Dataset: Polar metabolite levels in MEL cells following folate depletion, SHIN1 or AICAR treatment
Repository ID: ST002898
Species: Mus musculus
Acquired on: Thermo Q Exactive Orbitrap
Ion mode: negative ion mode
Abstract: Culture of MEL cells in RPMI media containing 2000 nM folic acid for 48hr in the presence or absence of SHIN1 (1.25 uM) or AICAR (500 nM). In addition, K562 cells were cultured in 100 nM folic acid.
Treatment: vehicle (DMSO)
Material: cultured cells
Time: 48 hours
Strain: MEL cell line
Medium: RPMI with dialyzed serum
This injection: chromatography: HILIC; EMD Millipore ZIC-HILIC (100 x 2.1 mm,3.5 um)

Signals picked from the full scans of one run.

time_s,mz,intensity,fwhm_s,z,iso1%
638,365.017,6.4e5,12,1,15
638,84.009,3.0e5,139,-,-
638,358.955,2.2e5,18,-,-
638,142.014,2.1e5,23,-,-
638,335.006,1.5e5,9,-,-
638,242.030,1.4e5,14,-,-
638,350.053,1.4e5,9,-,-
638,74.994,9.7e4,62,-,-
638,347.006,9.2e4,7,-,-
638,228.028,9.1e4,16,-,-
638,335.073,8.7e4,14,-,-
638,228.051,8.2e4,9,-,-
640,86.025,9.3e5,7,-,-
640,279.981,1.5e5,21,-,-
640,322.044,1.1e5,9,-,-
640,208.993,1.1e5,9,-,-
640,357.020,1.1e5,9,-,-
640,312.093,8.3e4,18,-,-
643,105.016,8.5e5,21,-,-
643,391.031,8.4e5,11,-,-
643,384.042,5.0e5,14,-,-
643,141.030,4.8e5,18,-,-
643,105.047,2.1e5,11,-,-
643,371.017,2.0e5,14,-,-
643,406.024,1.7e5,9,-,-
643,378.000,1.4e5,16,-,-
643,236.041,1.4e5,14,-,-
643,459.016,1.2e5,9,-,-
645,76.970,4.4e5,414,-,-
645,556.973,4.3e5,11,-,-
645,474.948,4.1e5,11,-,-
645,437.034,4.0e5,14,-,-
645,348.037,3.6e5,11,-,-
645,221.060,2.8e5,11,-,-
645,203.000,2.6e5,18,-,-
645,422.038,2.1e5,16,-,-
645,292.067,2.0e5,16,-,-
645,228.012,1.4e5,11,-,-
645,378.961,1.4e5,9,-,-
645,103.051,1.2e5,11,-,-
645,274.980,1.1e5,14,-,-
645,406.011,1.0e5,9,-,-
645,392.972,1.0e5,11,-,-
645,154.983,9.1e4,9,-,-
646,519.055,6.8e4,11,-,-
647,291.016,9.1e5,16,-,-
647,198.986,9.1e5,21,-,-
647,247.026,7.7e5,14,-,-
647,105.015,7.2e5,14,-,-
647,219.031,6.9e5,14,-,-
647,363.025,6.4e5,14,-,-
647,280.977,5.9e5,21,-,-
647,71.014,5.2e5,16,-,-
647,352.982,5.1e5,11,-,-
647,274.025,4.0e5,9,-,-
647,105.014,3.4e5,11,-,-
647,347.001,2.7e5,9,-,-
647,290.020,2.4e5,14,-,-
647,127.001,2.3e5,14,-,-
647,105.025,2.3e5,16,-,-
647,502.950,2.1e5,13,1,8
647,430.959,1.8e5,9,-,-
647,246.030,1.7e5,14,-,-
647,250.971,1.7e5,11,-,-
647,90.752,1.7e5,16,-,-
647,198.973,1.4e5,18,-,-
647,316.936,1.4e5,9,-,-
647,232.961,1.1e5,14,-,-
647,237.025,9.6e4,11,-,-
647,511.071,7.6e4,9,-,-
650,365.053,3.6e5,9,-,-
650,480.982,3.0e5,16,-,-
650,133.008,2.4e5,11,-,-
650,193.035,2.1e5,9,-,-
650,154.998,1.8e5,11,-,-
650,236.988,1.6e5,14,-,-
650,131.015,1.5e5,18,-,-
650,304.030,1.5e5,14,-,-
650,105.031,1.3e5,11,-,-
650,187.024,1.2e5,11,-,-
650,133.054,1.2e5,14,-,-
650,125.024,1.0e5,60,-,-
650,319.049,1.0e5,11,-,-
650,296.962,9.8e4,9,-,-
652,337.082,9.3e5,11,-,-
652,507.043,3.6e5,7,1,20
652,72.993,3.0e5,18,-,-
652,168.990,2.8e5,9,-,-
652,161.045,2.7e5,34,-,-
652,277.037,2.5e5,16,-,-
652,629.136,7.0e4,9,-,-
653,506.045,9.0e4,7,-,-
654,407.008,5.6e5,9,-,-
654,348.026,3.7e5,9,-,-
654,146.009,3.6e5,9,-,-
654,467.044,2.8e5,11,-,-
654,249.042,1.6e5,11,-,-
654,127.003,8.5e4,11,-,-
656,426.982,8.2e5,14,-,-
656,385.026,3.7e5,23,-,-
656,519.036,1.0e5,9,-,-
659,497.054,6.2e5,11,-,-
659,458.999,3.5e5,9,-,-
659,504.959,1.9e5,10,-,-
661,207.004,1.0e6,16,-,-
661,534.969,9.0e5,14,-,-
661,157.012,7.9e5,48,-,-
661,135.019,6.2e5,9,-,-
661,95.980,4.5e5,112,-,-
661,118.014,3.2e5,11,-,-
661,616.995,2.7e5,11,-,-
663,307.047,8.6e5,20,-,-
663,379.032,7.7e5,23,-,-
663,279.052,6.9e5,43,-,-
663,105.757,3.7e5,30,-,-
663,74.001,3.4e5,14,-,-
665,423.052,1.0e6,32,-,-
665,437.005,9.1e5,14,-,-
665,78.959,8.4e5,11,-,-
665,228.984,8.4e5,18,-,-
665,135.038,6.1e5,20,-,-
665,545.967,5.6e5,14,-,-
665,135.047,4.7e5,11,-,-
665,751.961,3.4e5,11,-,-
665,81.778,2.6e5,9,-,-
665,96.977,2.5e5,149,-,-
665,81.777,2.2e5,9,-,-
665,713.506,2.1e5,30,-,-
665,508.995,1.3e5,14,1,12
667,506.017,1.7e5,11,-,-
668,374.036,8.1e5,16,-,-
668,135.040,6.6e5,16,-,-
668,244.961,6.6e5,18,-,-
668,145.014,6.5e5,34,-,-
668,134.987,6.3e5,18,-,-
668,392.903,6.0e5,14,-,-
668,86.001,4.6e5,18,-,-
668,331.493,2.8e5,11,-,-
668,543.934,2.5e5,11,-,-
670,402.994,9.1e5,14,-,-
670,423.046,8.5e5,25,-,-
670,135.021,7.9e5,20,-,-
670,71.014,4.6e5,23,-,-
670,271.463,4.0e5,11,-,-
670,74.025,3.2e5,27,-,-
670,114.019,2.8e5,16,-,-
670,175.024,2.7e5,14,-,-
670,363.000,2.4e5,11,-,-
671,505.955,7.0e4,9,-,-
672,134.989,8.2e5,20,-,-
672,308.978,7.3e5,14,-,-
672,146.046,4.8e5,7,-,-
672,391.031,3.3e5,11,-,-
675,289.115,7.3e5,14,-,-
675,321.027,3.7e5,7,-,-
675,103.051,3.4e5,11,-,-
675,364.082,3.1e5,21,-,-
675,338.073,2.8e5,9,-,-
677,334.041,6.3e5,14,-,-
677,350.041,6.2e5,46,-,-
677,175.036,4.1e5,9,-,-
677,479.108,2.7e5,21,-,-
677,194.996,1.2e5,11,-,-
679,422.999,4.9e5,9,-,-
679,319.043,3.1e5,18,-,-
679,309.506,3.1e5,9,-,-
679,306.045,2.3e5,16,-,-
679,135.011,1.8e5,14,-,-
681,426.031,4.9e5,11,-,-
681,742.069,4.7e5,14,-,-
681,310.988,3.9e5,43,-,-
681,306.076,3.2e5,76,-,-
681,349.054,2.9e5,18,-,-
681,507.102,1.6e5,13,1,11
681,244.970,9.9e4,18,-,-
684,467.044,5.8e5,11,-,-
684,429.087,1.7e5,14,-,-
684,130.051,1.6e5,137,-,-
684,278.056,1.4e5,32,-,-
684,131.035,1.2e5,81,-,-
684,157.123,1.2e5,193,-,-
684,110.024,1.1e5,130,-,-
686,134.988,3.5e5,14,-,-
686,352.041,2.8e5,34,-,-
686,135.073,2.4e5,11,-,-
686,400.992,2.3e5,11,-,-
686,380.015,2.2e5,11,-,-
686,135.018,2.0e5,16,-,-
686,633.104,1.7e5,11,-,-
686,655.085,1.6e5,9,-,-
686,112.040,8.1e4,193,-,-
688,84.009,2.8e5,203,-,-
688,206.030,2.5e5,16,-,-
688,116.035,1.2e5,50,-,-
688,414.989,1.1e5,11,-,-
688,341.072,9.0e4,14,-,-
691,368.976,3.6e5,16,-,-
691,170.009,2.1e5,21,-,-
691,365.033,1.8e5,27,-,-
691,118.994,1.8e5,11,-,-
691,230.000,1.0e5,18,-,-
691,337.060,7.5e4,9,-,-
693,245.993,4.6e5,11,-,-
693,402.011,3.3e5,16,-,-
693,459.000,2.4e5,30,-,-
693,280.960,1.5e5,11,-,-
693,667.023,1.3e5,16,-,-
693,98.025,1.3e5,51,-,-
693,238.007,1.2e5,23,-,-
693,146.009,1.1e5,11,-,-
693,142.051,1.1e5,267,-,-
693,217.994,9.1e4,14,-,-
693,358.938,8.9e4,9,-,-
693,235.045,8.5e4,18,-,-
693,219.031,7.5e4,11,-,-
693,201.004,6.8e4,16,-,-
695,263.021,8.4e5,14,1,7
695,535.083,6.7e5,16,2,36
695,262.025,2.5e5,14,-,-
695,149.009,2.4e5,14,-,-
695,356.387,1.4e5,9,-,-
695,371.538,1.2e5,14,-,-
695,392.076,1.1e5,11,-,-
695,289.067,9.0e4,9,-,-
695,243.062,8.5e4,18,-,-
695,101.005,7.3e4,16,-,-
695,349.002,7.2e4,9,-,-
697,88.988,9.8e5,11,-,-
697,135.024,6.7e5,7,-,-
697,113.024,4.2e5,55,-,-
697,98.967,1.1e5,30,-,-
697,185.020,1.0e5,30,-,-
697,124.040,9.1e4,121,-,-
697,170.046,8.6e4,39,-,-
700,239.003,3.6e5,39,-,-
700,359.073,3.4e5,14,1,16
700,165.019,2.8e5,367,-,-
700,164.056,2.4e5,53,-,-
700,121.029,1.3e5,329,-,-
700,219.014,1.2e5,21,-,-
700,281.248,1.2e5,83,-,-
700,306.046,9.0e4,16,-,-
700,349.022,8.6e4,16,-,-
700,262.056,7.7e4,14,-,-
700,213.999,7.4e4,18,-,-
700,135.971,7.1e4,18,-,-
702,395.027,4.5e5,14,1,13
702,452.048,2.5e5,9,-,-
702,643.118,2.2e5,14,1,21
702,365.017,1.8e5,21,-,-
702,388.965,1.7e5,16,-,-
702,321.054,1.4e5,12,-,-
702,407.027,1.3e5,16,-,-
702,286.056,1.3e5,14,-,-
702,404.027,1.2e5,12,-,-
702,258.061,1.2e5,16,-,-
702,305.062,1.1e5,9,-,-
702,174.988,1.0e5,12,-,-
702,568.071,9.8e4,12,-,-
702,394.031,8.7e4,16,-,-
702,302.063,8.6e4,9,-,-
702,194.996,8.1e4,9,-,-
702,100.040,7.1e4,32,-,-
704,552.064,3.3e5,14,-,-
704,348.057,3.2e5,14,-,-
704,205.035,2.0e5,14,-,-
704,186.004,1.8e5,30,-,-
704,179.019,1.4e5,18,-,-
704,288.083,1.4e5,16,-,-
704,123.056,1.3e5,16,-,-
704,183.004,1.2e5,14,-,-
704,360.048,1.2e5,9,-,-
704,379.063,1.0e5,14,-,-
704,221.030,8.6e4,14,-,-
704,316.981,8.2e4,12,-,-
704,420.023,8.2e4,9,-,-
704,551.067,8.1e4,14,-,-
704,317.015,7.8e4,34,-,-
704,168.529,7.7e4,9,-,-
704,412.036,7.5e4,9,-,-
707,425.038,5.7e5,9,1,14
707,374.997,4.8e5,9,-,-
707,144.030,4.2e5,14,-,-
707,297.036,2.8e5,14,-,-
707,378.012,2.8e5,12,-,-
707,174.004,2.6e5,16,-,-
707,142.014,2.3e5,16,-,-
707,102.019,1.2e5,16,-,-
707,187.024,1.1e5,18,-,-
707,332.062,8.1e4,25,-,-
707,91.022,8.0e4,368,-,-
707,216.015,7.5e4,12,-,-
707,300.036,7.2e4,18,-,-
709,337.041,9.4e5,14,1,9
709,304.995,8.5e5,14,1,11
709,390.981,5.4e5,9,-,-
709,188.020,4.3e5,14,-,-
709,267.035,4.3e5,16,-,-
709,243.472,4.0e5,14,2,19
709,279.035,3.0e5,16,1,11
709,316.031,2.8e5,18,-,-
709,252.477,1.8e5,14,-,-
709,303.999,1.8e5,14,-,-
709,275.052,1.8e5,16,-,-
709,128.983,1.6e5,18,-,-
709,389.985,1.4e5,11,-,-
709,377.015,1.3e5,18,-,-
709,100.988,1.3e5,16,-,-
709,353.053,1.0e5,11,-,-
709,141.067,8.0e4,14,-,-
709,282.993,7.9e4,14,-,-
711,307.011,8.3e5,14,1,11
711,465.982,7.6e5,14,1,11
711,72.993,5.6e5,14,-,-
711,312.007,4.7e5,14,-,-
711,162.004,4.4e5,11,-,-
711,78.959,3.5e5,16,-,-
711,147.030,2.9e5,60,-,-
711,306.015,2.2e5,14,-,-
711,434.038,1.9e5,16,-,-
711,487.951,1.9e5,16,-,-
711,126.019,1.8e5,34,-,-
711,86.025,1.3e5,18,-,-
711,363.020,1.0e5,16,-,-
711,333.057,1.0e5,18,-,-
711,306.027,7.6e4,11,-,-
711,744.086,7.5e4,16,-,-
711,235.026,7.1e4,9,-,-
711,386.016,6.9e4,16,-,-
711,233.030,6.8e4,12,-,-
714,462.082,5.5e5,18,1,24
714,269.014,2.2e5,21,-,-
714,230.537,2.1e5,18,2,21
714,293.955,1.8e5,9,-,-
714,452.082,1.8e5,11,-,-
714,380.543,1.8e5,14,-,-
714,338.966,1.6e5,18,-,-
714,338.004,1.3e5,32,-,-
714,277.000,1.1e5,14,-,-
714,152.534,9.6e4,11,-,-
714,340.982,9.0e4,11,-,-
714,245.030,7.4e4,14,-,-
714,186.965,7.2e4,14,-,-
714,172.970,7.1e4,39,-,-
716,233.011,9.5e5,14,1,9
716,306.066,8.4e5,14,2,31
716,633.129,6.7e5,14,1,25
716,588.075,5.5e5,14,1,18
716,128.968,4.9e5,14,1,12
716,110.970,4.4e5,16,-,-
716,236.041,3.9e5,28,-,-
716,221.938,3.9e5,9,-,-
716,132.995,3.2e5,14,-,-
716,200.965,3.0e5,14,-,-
716,376.894,2.6e5,14,-,-
716,144.945,2.3e5,14,-,-
716,299.916,2.0e5,9,-,-
716,334.022,1.9e5,14,-,-
716,204.979,1.8e5,14,-,-
716,293.533,1.6e5,16,-,-
716,301.020,1.5e5,21,-,-
716,212.969,1.4e5,16,-,-
716,272.088,1.3e5,21,-,-
716,202.941,1.2e5,11,-,-
716,272.935,1.2e5,14,-,-
716,616.150,1.2e5,11,-,-
716,226.932,1.1e5,9,-,-
716,304.060,1.1e5,16,-,-
716,300.913,1.1e5,9,-,-
716,192.961,1.1e5,14,-,-
716,649.097,9.5e4,14,-,-
716,200.952,9.4e4,9,-,-
716,149.954,9.3e4,9,-,-
716,212.976,9.1e4,11,-,-
716,282.957,8.6e4,14,-,-
716,639.136,8.2e4,11,-,-
716,131.998,7.8e4,14,-,-
716,114.984,7.6e4,9,-,-
716,266.981,7.3e4,11,-,-
718,209.976,9.7e5,14,-,-
718,366.927,4.2e5,18,1,18
718,269.942,3.9e5,16,-,-
718,348.916,3.2e5,16,1,20
718,289.948,2.8e5,16,-,-
718,232.014,2.7e5,14,-,-
718,290.946,2.5e5,16,-,-
718,88.990,2.3e5,14,-,-
718,138.987,2.1e5,16,-,-
718,211.971,2.0e5,14,-,-
718,454.074,1.7e5,18,-,-
718,255.233,1.6e5,193,-,-
718,271.938,1.6e5,14,-,-
718,323.966,1.3e5,9,-,-
718,201.051,1.3e5,16,-,-
718,289.996,1.1e5,9,-,-
718,365.930,1.1e5,18,-,-
718,89.010,1.0e5,14,-,-
718,347.920,8.7e4,16,-,-
718,333.046,7.8e4,21,-,-
718,88.992,6.9e4,14,-,-
